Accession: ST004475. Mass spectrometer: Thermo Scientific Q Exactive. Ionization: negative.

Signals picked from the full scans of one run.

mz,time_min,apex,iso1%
173.045,3.16,2.8e5,-
82.030,3.16,1.7e5,-
138.971,3.16,1.5e5,-
143.035,3.16,1.1e5,-
82.041,3.16,7.3e4,-
161.009,3.16,5.1e4,-
149.061,3.16,4.9e4,-
124.040,3.16,4.3e4,-
76.970,3.16,3.6e4,-
99.045,3.17,1.9e5,-
83.001,3.17,7.4e4,-
141.056,3.17,6.0e4,-
229.992,3.17,4.6e4,-
292.011,3.17,4.4e4,-
177.092,3.18,5.2e4,-
191.092,3.18,3.6e4,-
348.087,3.19,2.9e5,16
166.996,3.19,7.9e4,-
87.045,3.20,1.9e5,-
239.060,3.20,5.9e4,-
402.359,3.20,3.9e4,-
265.075,3.21,1.6e5,-
226.075,3.21,1.0e5,-
430.390,3.21,6.9e4,-
255.197,3.21,4.0e4,-
101.061,3.22,1.9e5,-
109.041,3.22,1.3e5,-
106.041,3.22,1.2e5,-
211.134,3.22,5.6e4,-
250.145,3.22,3.9e4,-
158.072,3.22,3.8e4,-
162.982,3.22,3.6e4,-
200.174,3.22,3.5e4,-
186.104,3.22,2.2e5,-
131.084,3.22,2.0e5,-
293.176,3.22,1.4e5,-
156.005,3.22,5.5e4,-
295.264,3.22,3.5e4,-
114.936,3.23,2.5e5,-
151.061,3.23,6.3e4,-
196.011,3.23,5.4e4,-
325.184,3.24,3.6e5,23
131.071,3.24,1.8e5,-
284.267,3.24,1.6e5,-
169.087,3.24,1.2e5,-
226.012,3.24,8.4e4,-
167.071,3.24,5.7e4,-
241.217,3.24,5.4e4,-
253.217,3.24,3.5e4,-
297.153,3.25,2.5e5,-
256.236,3.25,2.4e5,-
199.170,3.25,2.4e5,-
299.202,3.25,7.9e4,-
269.212,3.25,6.8e4,-
242.078,3.25,5.9e4,-
80.917,3.25,4.6e4,-
137.072,3.25,3.9e4,-
120.988,3.25,3.9e4,-
379.197,3.25,3.7e4,-
170.080,3.25,3.4e4,-
132.092,3.26,2.4e5,-
181.966,3.26,1.1e5,-
297.243,3.26,8.2e4,-
119.947,3.26,5.8e4,-
281.248,3.28,9.9e4,-
122.061,3.28,5.4e4,-
271.228,3.28,4.4e4,-
194.906,3.28,3.5e4,-
136.991,3.28,6.0e4,-
205.160,3.28,5.8e4,-
236.096,3.28,4.0e4,-
156.001,3.29,1.2e5,-
198.954,3.29,4.3e4,-
339.200,3.32,6.8e4,-
180.033,3.32,6.0e4,-
391.197,3.33,3.9e4,-
315.145,3.34,5.0e4,-
241.156,3.34,3.7e4,-
183.963,3.34,3.5e4,-
142.998,3.35,6.5e4,-
130.072,3.36,5.5e4,-
157.006,3.36,3.8e4,-
126.056,3.39,2.1e5,-
185.155,3.39,6.5e4,-
362.106,3.39,4.7e4,-
156.998,3.41,9.0e4,-
227.202,3.41,8.5e4,-
142.998,3.41,5.7e4,-
143.991,3.41,4.0e4,-
141.071,3.42,1.5e5,-
83.001,3.42,4.7e4,-
213.186,3.42,4.3e4,-
121.073,3.42,3.9e4,-
269.248,3.42,3.7e4,-
322.069,3.43,3.6e4,-
183.992,3.44,3.7e4,-
163.024,3.44,3.5e4,-
143.108,3.45,2.4e5,11
151.040,3.46,1.8e5,-
140.963,3.46,1.7e5,-
298.156,3.46,4.0e4,-
158.127,3.46,3.8e4,-
181.135,3.47,7.1e4,-
129.075,3.47,3.8e4,-
130.072,3.47,3.6e4,-
117.929,3.48,6.1e4,-
282.084,3.48,5.5e4,-
287.150,3.48,3.6e4,-
171.139,3.50,1.9e5,-
149.047,3.50,1.1e5,-
161.936,3.50,6.9e4,-
155.108,3.50,4.0e4,-
157.123,3.51,3.4e5,-
115.077,3.51,2.6e5,-
158.939,3.53,2.6e5,-
150.039,3.53,8.6e4,-
301.217,3.53,7.9e4,-
157.872,3.53,3.7e4,-
159.939,3.54,1.7e5,-
230.047,3.54,6.7e4,-
142.925,3.55,4.3e4,-
79.957,3.56,2.5e5,-
277.084,3.58,3.7e4,-
129.092,3.59,1.2e5,-
164.058,3.59,9.7e4,-
460.330,3.61,3.8e4,-
141.070,3.63,1.9e5,-
140.994,3.64,6.4e4,-
120.988,3.64,3.8e4,-
130.040,3.65,3.7e5,-
79.957,3.65,2.6e5,-
158.941,3.65,3.9e4,-
165.034,3.66,2.5e5,-
206.942,3.66,5.8e4,-
146.046,3.68,4.2e4,-
122.035,3.68,4.0e4,-
130.040,3.69,3.9e5,-
130.039,3.71,1.4e5,-
79.957,3.72,2.8e5,-
246.003,3.72,3.7e4,-
181.009,3.74,4.7e4,-
124.051,3.77,2.8e5,-
360.071,3.77,4.1e4,-
272.007,3.82,3.9e4,-
120.035,3.83,3.1e5,-
140.963,3.84,1.8e5,-
337.044,3.84,8.4e4,-
127.007,3.84,5.4e4,-
233.155,3.85,7.5e4,-
163.040,3.85,7.3e4,-
543.015,3.85,6.1e4,-
105.019,3.85,5.5e4,-
106.981,3.87,1.5e5,-
521.033,3.87,8.4e4,-
176.093,3.88,3.4e5,-
103.004,3.88,2.8e5,-
150.023,3.88,2.1e5,-
125.004,3.88,1.8e5,-
499.051,3.88,8.4e4,-
81.953,3.88,7.8e4,-
396.019,3.88,5.1e4,-
273.000,3.89,7.5e4,-
125.014,3.90,5.8e4,-
83.001,3.90,5.4e4,-
83.049,3.90,5.3e4,-
119.935,3.90,4.4e4,-
140.964,3.91,2.0e5,-
124.991,3.91,1.8e5,-
111.947,3.91,6.4e4,-
208.025,3.91,5.5e4,-
418.001,3.92,1.1e5,-
180.030,3.92,1.1e5,-
137.987,3.92,5.8e4,-
204.942,3.92,4.4e4,-
83.049,3.94,6.4e4,-
120.018,3.94,5.1e4,-
327.063,3.94,5.0e4,-
180.144,3.94,3.6e4,-
167.010,3.95,4.0e5,-
164.035,3.95,2.8e5,-
564.997,3.95,5.0e4,-
183.005,3.96,3.7e5,-
138.020,3.96,3.2e5,7
122.025,3.96,9.9e4,-
187.072,3.96,6.9e4,-
141.070,3.98,2.6e5,-
119.050,3.98,7.3e4,-
146.025,3.98,5.8e4,-
123.963,4.00,3.8e5,-
95.952,4.00,3.5e4,-
211.000,4.05,1.4e5,-
310.997,4.05,5.9e4,-
123.989,4.07,4.8e4,-
262.070,4.11,7.1e4,-
116.032,4.13,1.2e5,-
140.964,4.14,2.6e5,-
167.016,4.15,6.4e4,-
148.906,4.16,1.1e5,-
353.007,4.17,3.6e4,-
168.013,4.19,1.3e5,-
